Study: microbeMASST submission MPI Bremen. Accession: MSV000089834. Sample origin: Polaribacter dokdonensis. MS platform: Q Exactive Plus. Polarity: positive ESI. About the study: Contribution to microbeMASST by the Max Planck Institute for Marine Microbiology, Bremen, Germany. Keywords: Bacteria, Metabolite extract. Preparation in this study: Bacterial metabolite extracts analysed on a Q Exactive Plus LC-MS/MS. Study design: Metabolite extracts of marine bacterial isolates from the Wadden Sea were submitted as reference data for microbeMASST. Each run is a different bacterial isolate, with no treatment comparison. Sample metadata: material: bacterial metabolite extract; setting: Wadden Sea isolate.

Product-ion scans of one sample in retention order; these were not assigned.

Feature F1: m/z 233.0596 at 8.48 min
BEGIN PEAKS
97.007: 6
100.981: 2
105.012: 2
111.968: 2
123.023: 34
139.017: 3
147.023: 22
149.038: 2
165.033: 100
165.070: 11
173.038: 2
191.048: 52
194.940: 7
207.043: 4
211.214: 2
212.950: 4
217.035: 2
233.058: 3
END PEAKS

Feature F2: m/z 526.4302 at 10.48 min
BEGIN PEAKS
54.083: 4
69.919: 3
74.097: 19
108.089: 5
148.023: 4
226.190: 5
332.818: 6
347.198: 4
435.330: 43
453.342: 100
END PEAKS

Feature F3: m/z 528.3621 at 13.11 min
BEGIN PEAKS
67.893: 4
153.138: 2
154.122: 62
170.117: 4
171.148: 100
305.220: 10
306.205: 8
323.231: 21
341.241: 15
410.806: 2
END PEAKS

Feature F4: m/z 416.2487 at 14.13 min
BEGIN PEAKS
57.070: 4
67.890: 4
67.893: 3
74.097: 17
103.021: 5
105.037: 11
121.032: 37
139.042: 49
165.057: 5
217.161: 4
223.043: 3
251.167: 16
259.065: 20
277.182: 4
371.190: 100
END PEAKS

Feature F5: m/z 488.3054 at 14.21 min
BEGIN PEAKS
67.891: 2
71.086: 1
74.097: 100
105.037: 2
121.031: 10
139.042: 8
147.047: 6
149.062: 3
165.057: 8
183.067: 8
209.083: 3
217.162: 5
233.156: 1
251.165: 2
259.067: 1
277.181: 3
303.092: 5
415.217: 43
END PEAKS

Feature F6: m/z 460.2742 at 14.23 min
BEGIN PEAKS
67.961: 4
74.097: 6
105.037: 10
121.031: 13
139.042: 10
147.047: 5
149.063: 13
165.057: 23
183.068: 16
209.085: 3
217.161: 11
251.168: 11
267.075: 4
277.182: 5
285.081: 6
303.093: 6
353.179: 5
415.217: 100
END PEAKS

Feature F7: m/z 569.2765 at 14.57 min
BEGIN PEAKS
183.099: 3
200.216: 3
211.129: 11
259.097: 16
260.105: 27
261.112: 47
331.153: 100
380.128: 11
381.136: 55
493.276: 4
569.276: 35
END PEAKS

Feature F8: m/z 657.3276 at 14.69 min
BEGIN PEAKS
183.098: 8
255.155: 8
260.105: 16
261.112: 16
299.181: 75
304.132: 8
305.138: 10
331.154: 29
347.149: 33
348.156: 49
349.164: 100
375.178: 25
381.137: 39
419.205: 92
425.162: 7
468.185: 30
469.189: 43
657.332: 48
END PEAKS

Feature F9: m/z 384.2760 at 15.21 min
BEGIN PEAKS
74.097: 23
165.058: 11
227.094: 93
339.218: 100
END PEAKS

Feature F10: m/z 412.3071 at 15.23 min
BEGIN PEAKS
59.033: 2
74.097: 100
165.057: 3
227.094: 21
339.218: 21
341.321: 2
354.002: 2
370.274: 2
END PEAKS

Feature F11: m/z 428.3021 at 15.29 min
BEGIN PEAKS
71.086: 4
74.097: 17
89.060: 4
93.000: 4
113.935: 3
121.032: 6
165.058: 23
183.067: 10
209.084: 6
227.094: 11
271.120: 50
277.182: 31
293.053: 3
321.208: 4
339.218: 5
383.245: 100
392.707: 3
END PEAKS

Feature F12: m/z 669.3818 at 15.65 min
BEGIN PEAKS
80.114: 3
147.848: 3
155.067: 5
160.158: 3
185.078: 3
225.747: 3
227.124: 5
255.156: 6
271.151: 7
387.233: 44
431.259: 91
436.207: 15
437.217: 35
471.828: 4
480.235: 32
481.244: 58
646.444: 4
669.383: 100
END PEAKS

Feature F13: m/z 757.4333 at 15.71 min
BEGIN PEAKS
155.068: 4
183.100: 3
271.149: 4
287.147: 3
299.182: 6
315.177: 4
343.207: 33
349.163: 6
387.233: 57
392.184: 6
393.190: 27
431.260: 46
436.209: 18
437.216: 48
475.285: 5
480.236: 14
481.242: 35
757.434: 100
END PEAKS

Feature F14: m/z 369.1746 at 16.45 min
BEGIN PEAKS
67.895: 2
71.086: 2
73.011: 14
75.026: 3
77.006: 2
95.938: 1
101.006: 2
108.127: 1
109.101: 2
119.016: 100
121.031: 2
124.006: 3
239.039: 2
251.256: 5
310.792: 2
323.169: 6
333.227: 19
351.237: 13
END PEAKS

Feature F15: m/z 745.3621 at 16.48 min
BEGIN PEAKS
132.105: 4
183.097: 4
195.002: 3
299.184: 46
347.149: 23
348.158: 39
349.165: 65
419.205: 100
467.176: 10
468.181: 47
469.186: 82
539.227: 21
588.199: 14
589.212: 16
632.958: 4
643.296: 4
741.015: 4
745.358: 16
END PEAKS

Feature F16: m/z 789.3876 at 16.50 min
BEGIN PEAKS
67.896: 11
86.885: 6
199.093: 7
288.924: 5
343.207: 87
391.173: 23
392.182: 50
393.190: 87
419.188: 26
430.858: 6
463.232: 100
469.167: 6
511.198: 8
512.207: 51
513.216: 62
583.255: 28
633.237: 6
639.023: 6
END PEAKS

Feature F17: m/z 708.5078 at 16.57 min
BEGIN PEAKS
67.091: 10
81.057: 2
89.042: 3
89.060: 3
313.916: 2
406.843: 2
439.201: 12
495.264: 100
551.326: 78
607.386: 21
607.545: 3
END PEAKS

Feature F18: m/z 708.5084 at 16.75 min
BEGIN PEAKS
61.962: 2
67.891: 5
87.026: 2
89.042: 4
89.060: 3
179.018: 3
439.199: 11
476.146: 2
495.264: 100
551.327: 83
555.775: 2
607.389: 31
662.611: 2
END PEAKS

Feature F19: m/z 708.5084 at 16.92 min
BEGIN PEAKS
54.976: 1
67.894: 2
69.034: 3
89.042: 3
89.060: 2
103.021: 2
115.144: 1
439.203: 12
495.264: 100
551.326: 79
607.386: 28
END PEAKS

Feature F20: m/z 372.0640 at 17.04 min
BEGIN PEAKS
73.089: 5
98.984: 100
174.991: 61
250.999: 11
316.662: 5
350.219: 4
END PEAKS

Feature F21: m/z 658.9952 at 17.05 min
BEGIN PEAKS
98.984: 100
100.989: 2
149.952: 1
174.991: 22
176.988: 24
252.996: 3
263.087: 1
296.021: 1
527.504: 1
END PEAKS

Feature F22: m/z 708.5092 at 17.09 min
BEGIN PEAKS
66.978: 15
82.036: 3
88.995: 2
265.901: 3
439.202: 16
495.264: 100
502.569: 3
551.326: 85
582.676: 3
607.390: 29
END PEAKS

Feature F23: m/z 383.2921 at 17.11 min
BEGIN PEAKS
67.055: 4
77.016: 4
79.012: 4
95.086: 5
109.101: 3
124.006: 21
146.176: 3
254.262: 3
274.030: 4
320.224: 100
338.235: 48
END PEAKS

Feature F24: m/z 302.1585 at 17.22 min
BEGIN PEAKS
57.070: 39
218.128: 12
219.112: 2
228.111: 3
260.150: 2
275.174: 100
284.176: 1
END PEAKS

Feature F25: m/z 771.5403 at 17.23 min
BEGIN PEAKS
67.891: 8
161.997: 4
163.121: 3
184.073: 34
208.248: 4
224.168: 4
281.303: 4
293.793: 4
376.258: 47
377.261: 100
378.264: 93
379.267: 32
395.230: 49
395.732: 58
396.232: 29
404.238: 6
404.739: 7
405.239: 6
END PEAKS

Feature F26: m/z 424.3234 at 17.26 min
BEGIN PEAKS
70.984: 1
372.796: 2
378.264: 24
379.266: 100
END PEAKS

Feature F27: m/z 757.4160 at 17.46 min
BEGIN PEAKS
155.067: 2
169.083: 2
199.093: 3
227.125: 2
271.151: 4
299.182: 2
315.176: 3
387.233: 8
431.260: 100
463.232: 2
476.227: 2
479.227: 15
480.235: 50
481.242: 97
551.284: 47
600.258: 22
601.267: 26
757.418: 13
END PEAKS

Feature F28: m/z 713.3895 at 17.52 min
BEGIN PEAKS
111.042: 3
155.067: 5
183.099: 3
185.078: 3
199.094: 4
227.124: 3
243.118: 2
255.155: 2
271.151: 7
343.207: 7
387.234: 100
435.201: 26
436.208: 47
437.216: 97
507.258: 61
556.232: 24
557.239: 38
713.391: 19
END PEAKS

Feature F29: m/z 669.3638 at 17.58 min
BEGIN PEAKS
67.898: 3
111.042: 5
155.067: 2
199.094: 5
211.130: 2
227.124: 2
243.119: 2
271.150: 6
299.182: 2
343.208: 100
391.173: 26
392.183: 59
393.190: 100
393.242: 2
463.231: 81
512.207: 27
513.215: 46
669.364: 29
END PEAKS

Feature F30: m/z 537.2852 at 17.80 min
BEGIN PEAKS
57.071: 1
71.086: 1
95.086: 2
111.041: 2
122.081: 9
139.074: 2
192.996: 3
211.130: 12
259.096: 15
260.104: 32
261.112: 100
299.163: 15
331.153: 71
349.146: 33
373.362: 1
380.129: 24
381.136: 33
537.287: 59
END PEAKS

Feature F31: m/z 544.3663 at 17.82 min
BEGIN PEAKS
57.070: 4
74.097: 100
77.006: 3
89.060: 2
121.032: 9
139.042: 3
147.048: 2
165.057: 3
205.126: 9
217.161: 13
221.120: 8
239.130: 10
265.145: 3
277.182: 4
353.179: 2
359.154: 4
414.195: 2
471.278: 45
END PEAKS

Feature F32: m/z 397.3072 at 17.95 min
BEGIN PEAKS
57.070: 3
72.051: 2
74.096: 2
95.085: 3
97.101: 2
109.101: 3
114.097: 2
119.085: 3
124.006: 28
246.164: 2
334.240: 100
352.250: 45
368.016: 2
END PEAKS

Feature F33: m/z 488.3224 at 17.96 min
BEGIN PEAKS
74.097: 100
89.060: 2
137.026: 2
381.141: 2
388.158: 26
406.168: 11
441.189: 2
447.173: 17
END PEAKS

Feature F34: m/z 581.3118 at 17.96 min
BEGIN PEAKS
67.010: 7
67.013: 27
255.155: 11
256.979: 5
263.063: 5
299.181: 33
304.128: 7
305.137: 8
349.162: 7
375.180: 100
468.166: 6
END PEAKS

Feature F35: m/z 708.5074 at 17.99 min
BEGIN PEAKS
67.902: 3
439.202: 11
495.264: 100
551.326: 80
607.388: 26
663.450: 4
END PEAKS

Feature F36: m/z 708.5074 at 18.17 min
BEGIN PEAKS
67.902: 2
439.201: 11
495.264: 100
530.249: 1
551.326: 85
607.389: 27
623.667: 1
654.489: 1
663.447: 4
END PEAKS

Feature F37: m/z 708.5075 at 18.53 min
BEGIN PEAKS
66.989: 7
83.992: 1
344.039: 1
398.099: 1
427.001: 1
439.201: 11
495.264: 100
551.326: 77
607.387: 24
651.406: 1
663.453: 1
END PEAKS

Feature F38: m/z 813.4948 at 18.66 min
BEGIN PEAKS
67.898: 3
166.206: 2
184.073: 5
185.077: 2
271.150: 3
367.788: 2
475.285: 3
563.334: 8
607.364: 100
656.253: 2
656.340: 27
657.245: 3
657.346: 51
753.222: 3
813.501: 24
END PEAKS

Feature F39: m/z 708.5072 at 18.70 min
BEGIN PEAKS
81.070: 1
171.187: 1
267.269: 1
439.201: 10
477.174: 1
495.264: 100
551.326: 84
607.388: 26
663.451: 3
END PEAKS

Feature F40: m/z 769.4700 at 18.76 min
BEGIN PEAKS
155.067: 2
183.099: 3
185.078: 2
199.094: 2
220.989: 2
271.150: 6
299.183: 2
311.865: 2
343.207: 2
421.815: 2
431.259: 2
519.308: 6
563.338: 100
595.302: 2
612.313: 33
613.320: 63
695.396: 2
769.467: 34
END PEAKS

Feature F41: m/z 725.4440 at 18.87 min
BEGIN PEAKS
111.042: 3
155.066: 2
170.812: 2
199.093: 3
216.768: 2
257.135: 2
271.150: 3
475.286: 4
519.312: 100
568.286: 32
569.212: 3
569.295: 59
711.968: 2
725.445: 48
END PEAKS

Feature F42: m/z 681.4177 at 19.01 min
BEGIN PEAKS
111.041: 2
155.068: 2
183.099: 4
199.094: 2
227.125: 4
255.156: 4
271.150: 7
287.147: 2
315.178: 2
343.208: 2
359.201: 2
431.259: 4
475.286: 100
496.270: 2
524.261: 32
525.268: 68
552.332: 2
681.419: 54
END PEAKS

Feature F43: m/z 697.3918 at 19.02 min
BEGIN PEAKS
67.896: 5
81.030: 3
93.084: 4
235.795: 3
331.146: 4
447.238: 6
491.260: 100
524.165: 4
529.226: 5
540.237: 43
541.243: 77
568.253: 4
697.392: 46
END PEAKS

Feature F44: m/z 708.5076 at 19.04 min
BEGIN PEAKS
67.897: 2
85.050: 2
89.060: 2
141.160: 1
260.725: 2
283.070: 2
372.313: 2
439.202: 13
495.264: 100
551.240: 3
551.326: 81
590.163: 2
607.388: 26
END PEAKS

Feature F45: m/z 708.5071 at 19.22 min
BEGIN PEAKS
57.070: 1
264.085: 1
439.201: 9
495.264: 100
531.909: 1
551.326: 88
607.387: 26
610.549: 1
629.988: 1
655.920: 1
663.450: 4
END PEAKS

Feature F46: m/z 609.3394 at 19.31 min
BEGIN PEAKS
94.059: 2
243.100: 4
271.130: 6
287.124: 5
331.148: 3
336.237: 5
337.239: 5
359.182: 5
403.207: 100
452.182: 40
453.191: 61
553.957: 3
573.820: 3
609.341: 73
END PEAKS

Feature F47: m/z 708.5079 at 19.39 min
BEGIN PEAKS
439.201: 9
495.264: 100
551.326: 85
607.388: 31
663.450: 5
END PEAKS

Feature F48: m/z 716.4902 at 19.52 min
BEGIN PEAKS
60.045: 4
108.974: 3
171.138: 7
198.148: 6
208.063: 3
216.158: 8
306.315: 25
308.748: 3
324.325: 21
443.500: 3
504.438: 18
522.450: 100
END PEAKS

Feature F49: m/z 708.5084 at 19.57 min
BEGIN PEAKS
57.070: 2
439.201: 11
495.264: 100
551.327: 80
607.389: 29
663.448: 4
END PEAKS

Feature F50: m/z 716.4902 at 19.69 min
BEGIN PEAKS
60.045: 4
81.070: 3
95.086: 2
102.084: 2
121.101: 2
171.137: 10
184.073: 3
197.867: 2
198.148: 4
216.159: 8
294.313: 2
306.315: 14
324.324: 22
342.336: 2
389.858: 2
475.804: 2
504.438: 12
522.449: 100
END PEAKS

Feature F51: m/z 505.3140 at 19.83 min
BEGIN PEAKS
58.940: 2
65.910: 2
111.041: 3
183.098: 4
299.181: 64
327.961: 2
348.157: 27
348.931: 2
349.164: 54
505.313: 100
END PEAKS

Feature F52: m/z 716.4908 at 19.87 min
BEGIN PEAKS
60.045: 3
62.901: 1
81.070: 3
83.086: 2
95.086: 2
135.116: 3
171.137: 10
184.073: 3
198.148: 3
216.159: 10
224.276: 1
294.315: 2
306.314: 19
324.324: 20
423.975: 2
504.441: 16
522.450: 100
621.452: 1
END PEAKS

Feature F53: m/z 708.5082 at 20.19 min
BEGIN PEAKS
57.070: 6
87.044: 3
89.060: 10
121.064: 1
133.085: 4
233.189: 3
277.215: 4
439.201: 11
495.264: 100
551.326: 78
607.388: 27
663.450: 3
END PEAKS

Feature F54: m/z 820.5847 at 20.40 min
BEGIN PEAKS
67.893: 3
184.072: 31
326.133: 2
352.372: 2
500.508: 2
619.558: 2
644.556: 100
820.587: 77
END PEAKS

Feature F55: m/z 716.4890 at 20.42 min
BEGIN PEAKS
60.045: 5
81.070: 3
83.086: 1
95.085: 3
121.101: 1
135.116: 3
171.137: 9
184.073: 4
188.164: 1
198.148: 5
216.159: 15
294.314: 3
306.314: 20
324.325: 23
342.333: 1
504.439: 15
522.450: 100
540.453: 1
END PEAKS

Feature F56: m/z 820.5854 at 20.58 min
BEGIN PEAKS
86.097: 2
104.916: 1
131.869: 1
184.073: 30
223.164: 1
359.813: 1
397.771: 2
402.373: 1
478.211: 1
601.472: 1
644.556: 100
675.363: 1
686.570: 2
740.274: 2
820.587: 68
END PEAKS

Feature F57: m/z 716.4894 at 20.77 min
BEGIN PEAKS
60.045: 4
69.070: 2
81.070: 4
83.086: 2
95.086: 3
109.101: 2
121.101: 2
135.116: 4
171.137: 8
184.073: 3
198.148: 4
216.159: 13
294.315: 2
306.314: 17
324.324: 22
342.336: 2
504.440: 14
522.450: 100
END PEAKS

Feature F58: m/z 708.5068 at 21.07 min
BEGIN PEAKS
57.070: 2
439.201: 11
495.264: 100
551.327: 81
607.389: 27
663.447: 4
END PEAKS

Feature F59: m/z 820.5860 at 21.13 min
BEGIN PEAKS
66.964: 5
128.115: 1
184.072: 27
644.556: 100
686.565: 4
820.587: 73
END PEAKS

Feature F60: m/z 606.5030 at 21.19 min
BEGIN PEAKS
57.070: 2
69.070: 2
71.086: 2
81.070: 3
83.086: 3
95.085: 4
97.101: 3
109.101: 5
123.116: 3
124.006: 23
252.267: 4
254.246: 2
334.239: 100
352.250: 43
376.249: 2
465.355: 1
570.452: 12
588.463: 5
END PEAKS

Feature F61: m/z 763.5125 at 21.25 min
BEGIN PEAKS
59.061: 38
60.045: 11
101.071: 100
184.073: 2
END PEAKS

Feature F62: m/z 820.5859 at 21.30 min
BEGIN PEAKS
68.003: 2
184.072: 28
424.258: 1
555.409: 1
591.453: 1
644.556: 100
686.570: 1
820.586: 71
END PEAKS

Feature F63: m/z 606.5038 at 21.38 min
BEGIN PEAKS
57.070: 2
67.055: 2
69.070: 2
71.086: 2
81.070: 4
83.086: 3
95.086: 5
97.101: 3
109.101: 5
123.116: 3
124.006: 24
252.268: 4
254.246: 2
334.239: 100
352.250: 43
376.249: 2
570.452: 12
588.462: 5
END PEAKS

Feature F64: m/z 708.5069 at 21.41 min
BEGIN PEAKS
57.071: 1
383.140: 1
439.201: 11
495.264: 100
551.326: 84
607.388: 27
663.451: 3
END PEAKS

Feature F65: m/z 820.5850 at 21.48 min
BEGIN PEAKS
67.991: 1
86.097: 1
184.073: 35
644.556: 100
686.566: 1
820.587: 68
END PEAKS

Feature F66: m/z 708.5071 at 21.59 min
BEGIN PEAKS
57.070: 2
439.202: 12
495.264: 100
551.327: 80
607.389: 27
663.452: 4
END PEAKS

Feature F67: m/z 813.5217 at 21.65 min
BEGIN PEAKS
67.055: 3
71.086: 3
81.070: 3
83.086: 4
86.096: 3
95.085: 8
97.102: 2
99.080: 3
151.097: 2
165.127: 3
184.073: 100
185.076: 10
191.142: 3
289.215: 28
345.240: 15
353.304: 9
469.045: 2
637.584: 9
END PEAKS

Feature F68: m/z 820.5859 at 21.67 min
BEGIN PEAKS
67.992: 1
86.097: 2
184.073: 47
343.348: 1
619.557: 1
626.546: 2
644.555: 100
686.568: 1
820.587: 75
END PEAKS

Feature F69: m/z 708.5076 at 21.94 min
BEGIN PEAKS
57.070: 1
439.202: 12
495.264: 100
551.326: 81
607.389: 26
663.450: 3
END PEAKS

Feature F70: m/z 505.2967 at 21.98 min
BEGIN PEAKS
121.028: 5
143.014: 4
192.996: 6
195.099: 25
228.113: 5
251.125: 14
299.161: 76
311.257: 6
348.136: 26
349.144: 100
505.296: 87
END PEAKS

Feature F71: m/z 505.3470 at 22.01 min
BEGIN PEAKS
61.045: 2
63.908: 2
67.895: 5
79.098: 2
121.028: 3
173.189: 2
192.996: 5
195.098: 29
207.048: 3
251.125: 17
299.160: 32
307.317: 4
311.259: 14
348.141: 14
349.144: 43
445.217: 3
505.346: 100
END PEAKS

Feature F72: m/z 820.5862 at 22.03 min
BEGIN PEAKS
86.097: 4
104.071: 2
124.999: 1
184.073: 64
626.556: 1
644.555: 100
686.567: 4
820.587: 76
END PEAKS

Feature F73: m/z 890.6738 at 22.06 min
BEGIN PEAKS
71.920: 1
72.956: 1
114.858: 1
390.390: 1
439.201: 14
495.264: 100
551.326: 61
607.389: 17
678.959: 2
END PEAKS

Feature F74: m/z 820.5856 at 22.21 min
BEGIN PEAKS
86.097: 5
104.071: 2
184.073: 100
281.104: 1
377.422: 1
621.051: 1
644.556: 92
696.712: 1
820.587: 65
END PEAKS
